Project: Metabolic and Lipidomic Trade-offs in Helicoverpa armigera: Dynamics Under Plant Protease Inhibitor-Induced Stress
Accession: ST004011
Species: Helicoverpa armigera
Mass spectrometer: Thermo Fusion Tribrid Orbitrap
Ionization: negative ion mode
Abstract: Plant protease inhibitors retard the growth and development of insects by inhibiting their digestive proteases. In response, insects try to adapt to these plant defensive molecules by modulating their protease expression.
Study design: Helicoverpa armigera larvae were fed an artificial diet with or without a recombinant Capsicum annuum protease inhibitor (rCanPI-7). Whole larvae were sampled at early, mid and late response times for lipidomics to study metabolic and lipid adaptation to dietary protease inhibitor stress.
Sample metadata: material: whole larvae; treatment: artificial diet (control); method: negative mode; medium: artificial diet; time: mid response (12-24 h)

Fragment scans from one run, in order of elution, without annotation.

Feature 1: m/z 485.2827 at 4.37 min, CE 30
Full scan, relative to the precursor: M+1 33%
* 173.4908=1
* 485.2828=100

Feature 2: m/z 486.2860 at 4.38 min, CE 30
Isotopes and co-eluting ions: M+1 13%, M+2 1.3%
* 115.1476=1
* 134.1473=1
* 180.8842=1
* 259.0153=1
* 335.6843=1
* 392.1755=1
* 407.2774=1
* 407.3121=1
* 476.0831=1
* 486.2861=100

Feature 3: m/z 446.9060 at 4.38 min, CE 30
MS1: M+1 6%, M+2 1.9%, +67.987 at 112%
* 146.9609=6
* 174.9561=100
* 242.9436=11

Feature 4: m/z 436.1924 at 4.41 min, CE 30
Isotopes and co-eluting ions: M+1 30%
* 99.9255=45
* 154.0550=22
* 155.9517=100
* 187.9418=38
* 190.8773=31
* 231.9318=30
* 240.1415=22
* 248.1467=28
* 304.6663=25
* 436.1925=68

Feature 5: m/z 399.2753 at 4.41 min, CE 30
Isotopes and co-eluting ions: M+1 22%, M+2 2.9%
* 92.9597=74
* 148.9184=100
* 256.1440=74
* 275.7921=87
* 338.1457=77
* 390.7026=78

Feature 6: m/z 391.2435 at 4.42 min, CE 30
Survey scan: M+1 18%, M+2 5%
* 102.9564=43
* 108.8530=17
* 112.9854=24
* 119.9806=18
* 137.9939=21
* 186.9292=95
* 186.9389=100
* 207.0054=17
* 221.2586=17
* 254.9269=54
* 284.3470=21
* 308.9292=22

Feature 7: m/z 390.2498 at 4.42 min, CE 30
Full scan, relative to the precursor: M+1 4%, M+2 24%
* 204.1636=95
* 208.2440=100
* 221.8411=82
* 282.1548=92

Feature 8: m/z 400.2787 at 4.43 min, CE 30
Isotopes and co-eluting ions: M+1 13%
* 90.3765=19
* 173.4864=100
* 174.6090=16
* 204.0011=17
* 354.5983=18

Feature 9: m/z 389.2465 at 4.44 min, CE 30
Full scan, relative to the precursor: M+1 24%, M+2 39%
* 115.1037=63
* 174.9559=100
* 279.9065=71
* 284.2007=62
* 303.7882=77
* 353.9742=69

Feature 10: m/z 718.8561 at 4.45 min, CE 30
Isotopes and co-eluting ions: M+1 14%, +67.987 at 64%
* 141.8970=9
* 148.8065=11
* 148.8134=20
* 148.8203=25
* 148.8271=23
* 148.8349=54
* 148.8419=29
* 148.8487=21
* 148.8625=13
* 148.8689=10
* 148.8760=10
* 167.1403=9
* 173.8698=10
* 174.9560=55
* 242.9437=100
* 310.9311=16
* 323.3779=9
* 375.7948=10
* 378.9178=13
* 393.2907=9

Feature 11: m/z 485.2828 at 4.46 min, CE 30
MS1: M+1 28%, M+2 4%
* 112.9852=1
* 227.1487=1
* 380.2506=1
* 485.2828=100

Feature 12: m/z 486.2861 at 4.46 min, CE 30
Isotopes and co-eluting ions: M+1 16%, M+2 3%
* 118.9136=2
* 129.9756=2
* 240.8447=2
* 366.1671=1
* 486.2861=100

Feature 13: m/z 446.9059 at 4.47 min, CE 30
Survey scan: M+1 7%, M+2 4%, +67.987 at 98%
* 146.9610=4
* 174.9561=100
* 242.9435=10

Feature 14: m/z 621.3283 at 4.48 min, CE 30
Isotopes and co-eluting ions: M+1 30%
* 78.9588=36
* 112.9854=36
* 148.8071=27
* 148.8138=45
* 148.8209=55
* 148.8277=70
* 148.8355=100
* 148.8423=52
* 148.8494=45
* 148.8560=31
* 151.0400=43
* 155.9912=22
* 282.2996=27
* 307.1817=19
* 314.0071=21
* 318.7892=19
* 339.8920=19
* 357.0897=99
* 450.8244=24
* 485.2841=48
* 503.5231=23
* 621.3364=29

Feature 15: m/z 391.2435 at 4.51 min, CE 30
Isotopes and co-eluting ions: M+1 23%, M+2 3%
* 102.9564=47
* 112.9853=20
* 186.9293=88
* 186.9388=100
* 254.9261=74
* 295.8955=20

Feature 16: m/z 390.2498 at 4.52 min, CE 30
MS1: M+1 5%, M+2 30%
* 81.2828=30
* 82.8594=37
* 83.0330=29
* 85.4714=33
* 93.2360=29
* 130.0872=77
* 130.8072=30
* 133.3088=29
* 134.4922=36
* 173.4895=100
* 366.8832=30

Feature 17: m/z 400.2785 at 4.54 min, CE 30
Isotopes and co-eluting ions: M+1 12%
* 80.8790=89
* 135.9116=81
* 198.9456=100
* 214.2092=90
* 221.7717=83

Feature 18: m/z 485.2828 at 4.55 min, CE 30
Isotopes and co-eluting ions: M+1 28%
* 213.1261=1
* 235.9706=1
* 244.0377=1
* 336.1597=1
* 341.2549=1
* 342.2317=1
* 466.2298=1
* 469.4452=1
* 485.2828=100

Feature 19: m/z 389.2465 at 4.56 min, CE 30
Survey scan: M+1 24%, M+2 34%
* 102.6125=37
* 108.5518=36
* 138.8902=42
* 173.4831=100
* 173.4922=93
* 184.3951=36
* 206.8974=48
* 206.9401=35
* 223.6435=41

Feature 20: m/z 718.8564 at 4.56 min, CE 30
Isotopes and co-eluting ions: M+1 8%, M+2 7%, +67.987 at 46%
* 116.1322=8
* 148.8125=14
* 148.8194=21
* 148.8263=22
* 148.8343=49
* 148.8416=25
* 148.8485=20
* 148.8555=16
* 174.9563=62
* 242.9436=100
* 310.9316=33
* 360.1420=9
* 388.2648=9
* 487.3251=9
* 626.4179=10

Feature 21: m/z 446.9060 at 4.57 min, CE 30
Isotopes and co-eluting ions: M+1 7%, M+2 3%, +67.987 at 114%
* 146.9611=6
* 174.9561=100
* 242.9442=9

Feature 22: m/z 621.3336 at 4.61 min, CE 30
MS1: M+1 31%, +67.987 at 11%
* 78.9589=65
* 82.9534=10
* 202.8486=10
* 204.0491=10
* 301.0784=12
* 357.0892=100
* 485.2801=17
* 577.9697=11
* 615.0374=11
* 621.3359=49

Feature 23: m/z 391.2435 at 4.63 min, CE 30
* 102.9563=43
* 131.0904=16
* 140.8867=20
* 186.9291=63
* 186.9387=100
* 247.1729=19
* 254.9271=50

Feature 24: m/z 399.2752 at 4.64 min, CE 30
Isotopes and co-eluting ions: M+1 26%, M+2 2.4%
* 76.6889=21
* 78.2764=21
* 78.9945=23
* 85.2433=18
* 86.7987=22
* 125.6495=22
* 168.4847=20
* 173.4867=100
* 284.9917=21

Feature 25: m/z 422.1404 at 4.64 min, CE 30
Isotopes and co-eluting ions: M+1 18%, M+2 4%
* 90.1181=6
* 99.9258=70
* 100.9335=100
* 116.9284=32
* 131.0502=5
* 141.0786=6
* 341.1227=7
* 352.0278=7
* 377.1430=24
* 398.2249=7

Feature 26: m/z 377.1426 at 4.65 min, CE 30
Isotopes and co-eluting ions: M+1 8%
* 84.9384=21
* 87.0465=10
* 99.9255=37
* 100.9333=43
* 104.9539=81
* 110.9400=11
* 112.9852=17
* 116.9284=100
* 269.1811=12
* 271.8661=12
* 309.9848=13
* 377.1442=19

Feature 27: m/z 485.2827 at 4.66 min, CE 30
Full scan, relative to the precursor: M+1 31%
* 485.2828=100

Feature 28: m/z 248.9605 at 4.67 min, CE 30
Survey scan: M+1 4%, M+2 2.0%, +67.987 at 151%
* 112.9855=100
* 173.4890=15

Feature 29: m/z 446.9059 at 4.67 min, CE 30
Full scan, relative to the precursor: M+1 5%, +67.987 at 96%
* 146.9610=4
* 174.9561=100
* 242.9433=9

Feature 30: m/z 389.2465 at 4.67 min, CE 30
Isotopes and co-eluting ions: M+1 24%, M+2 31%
* 150.8163=86
* 174.9563=100
* 217.9260=84
* 257.0593=82

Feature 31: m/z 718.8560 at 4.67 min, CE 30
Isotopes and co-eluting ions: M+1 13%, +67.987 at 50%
* 130.0599=11
* 131.8613=11
* 142.1361=11
* 174.9560=69
* 242.9435=100
* 310.9312=28
* 342.8628=15
* 432.4790=13
* 559.6843=14
* 675.1483=13

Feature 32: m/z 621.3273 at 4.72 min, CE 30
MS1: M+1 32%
* 78.9589=12
* 146.1076=5
* 151.0399=100
* 241.2710=5
* 250.9189=5
* 271.9998=6
* 357.0886=30
* 485.2800=6
* 621.3351=15

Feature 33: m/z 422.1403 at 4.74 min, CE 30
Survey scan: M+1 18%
* 84.9386=10
* 99.9257=70
* 100.9335=100
* 115.9210=7
* 116.9242=7
* 116.9284=35
* 124.9921=6
* 144.9237=11
* 213.1914=7
* 359.1349=10
* 377.1440=22

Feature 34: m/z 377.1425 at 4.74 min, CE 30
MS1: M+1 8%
* 80.8992=12
* 80.9037=14
* 84.9384=20
* 99.9256=61
* 100.9333=50
* 104.9538=76
* 112.9848=17
* 116.9284=100
* 129.1350=14
* 140.1237=14
* 175.1391=12
* 252.7433=13
* 313.6604=14
* 344.3615=14

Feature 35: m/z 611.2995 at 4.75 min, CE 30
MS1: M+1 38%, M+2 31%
* 75.9777=44
* 83.0825=48
* 94.9368=41
* 98.0628=45
* 128.1175=48
* 166.9005=45
* 204.2178=56
* 236.0365=48
* 407.1750=88
* 424.1972=52
* 485.2838=100
* 495.9571=56
* 524.5823=54

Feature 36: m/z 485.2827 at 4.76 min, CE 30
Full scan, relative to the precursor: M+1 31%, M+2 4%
* 97.0678=1
* 112.9856=1
* 186.1709=1
* 299.7814=1
* 331.3882=1
* 446.2931=1
* 485.2828=100

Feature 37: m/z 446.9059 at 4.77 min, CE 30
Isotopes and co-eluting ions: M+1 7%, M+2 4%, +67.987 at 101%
* 174.9561=100
* 242.9437=11

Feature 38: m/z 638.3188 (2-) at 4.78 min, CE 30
* 97.0936=13
* 108.1565=15
* 130.7597=15
* 139.9424=13
* 142.4332=12
* 143.0566=13
* 164.7617=12
* 173.4883=100
* 174.8156=14
* 192.5284=15
* 320.4086=14
* 353.9677=13
* 385.6793=16
* 694.4742=15
* 940.4256=14

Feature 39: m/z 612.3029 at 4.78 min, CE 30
* 81.0420=18
* 81.9711=15
* 102.0995=17
* 112.0140=17
* 132.1296=21
* 148.8111=26
* 148.8179=38
* 148.8246=38
* 148.8319=100
* 148.8396=38
* 148.8464=42
* 148.8535=36
* 148.8605=19
* 191.7714=18
* 208.0322=17
* 251.9213=18
* 311.9984=19
* 328.8843=18
* 494.3019=22

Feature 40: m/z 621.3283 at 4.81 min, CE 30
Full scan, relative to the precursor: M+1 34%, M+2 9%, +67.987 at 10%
* 78.9588=7
* 85.1180=4
* 112.9856=5
* 145.9869=4
* 151.0400=100
* 174.9435=4
* 255.7256=4
* 320.2340=5
* 357.0896=16
* 383.8522=4
* 473.8727=4
* 485.2875=6
* 613.9344=4

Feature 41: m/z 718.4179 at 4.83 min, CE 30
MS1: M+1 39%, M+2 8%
* 123.8884=73
* 134.1431=68
* 174.2143=76
* 180.1383=73
* 277.9265=81
* 369.7091=76
* 520.4619=76
* 520.7083=77
* 534.2188=72
* 572.9615=100

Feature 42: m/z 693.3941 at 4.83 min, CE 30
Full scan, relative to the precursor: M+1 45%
* 171.9486=5
* 193.2179=4
* 205.1592=6
* 252.2149=4
* 277.1811=22
* 347.2238=20
* 425.6844=5
* 437.2551=58
* 438.2588=7
* 439.2606=11
* 441.0514=4
* 478.3344=4
* 655.4226=100
* 657.4290=40

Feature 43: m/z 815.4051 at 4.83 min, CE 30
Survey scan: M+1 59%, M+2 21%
* 100.9335=100
* 158.9755=50

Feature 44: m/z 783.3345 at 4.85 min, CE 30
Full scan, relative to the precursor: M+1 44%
* 126.9050=100
* 238.9319=8
* 306.9206=5

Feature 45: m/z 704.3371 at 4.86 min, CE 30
* 88.8886=9
* 112.9856=100
* 169.0103=9
* 206.2040=10
* 278.1853=15
* 302.0033=8
* 349.2287=13
* 356.2083=9
* 357.9882=9
* 439.2600=18
* 440.2658=12
* 637.0036=9
* 658.4333=55
* 697.4122=11

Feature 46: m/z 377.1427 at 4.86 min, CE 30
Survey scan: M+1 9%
* 99.9257=19
* 100.9334=28
* 104.9538=100
* 112.0431=22
* 112.9854=27
* 116.9284=91
* 139.9324=15
* 237.8297=18

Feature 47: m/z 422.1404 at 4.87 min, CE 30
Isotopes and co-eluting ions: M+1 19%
* 98.8794=9
* 99.9258=63
* 100.0230=11
* 100.9335=100
* 116.9282=27
* 117.0984=13
* 144.9233=14
* 246.0915=11
* 249.9105=12
* 252.0903=10
* 315.8371=12
* 352.0131=12
* 377.1431=20
* 390.9012=15

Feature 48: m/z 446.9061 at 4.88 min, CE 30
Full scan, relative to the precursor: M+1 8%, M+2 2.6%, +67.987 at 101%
* 146.9612=7
* 174.9561=100
* 242.9434=9

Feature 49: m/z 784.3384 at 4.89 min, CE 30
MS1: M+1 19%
* 84.1082=7
* 113.0277=7
* 119.9304=6
* 126.9051=100
* 340.9872=7
* 349.7519=7
* 351.8501=7
* 355.1573=7
* 444.4021=7
* 581.8667=9
* 688.3045=7
* 693.5923=8

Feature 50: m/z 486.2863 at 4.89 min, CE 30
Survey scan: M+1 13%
* 78.0254=3
* 87.8738=3
* 105.8668=3
* 361.9531=3
* 483.4040=3
* 486.2862=100

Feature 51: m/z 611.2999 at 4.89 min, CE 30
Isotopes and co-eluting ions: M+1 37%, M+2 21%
* 155.1201=30
* 263.3177=34
* 271.2275=68
* 319.8703=38
* 339.2158=77
* 339.9461=31
* 355.3328=35
* 406.2093=40
* 435.7507=33
* 485.2830=100
* 527.4965=32
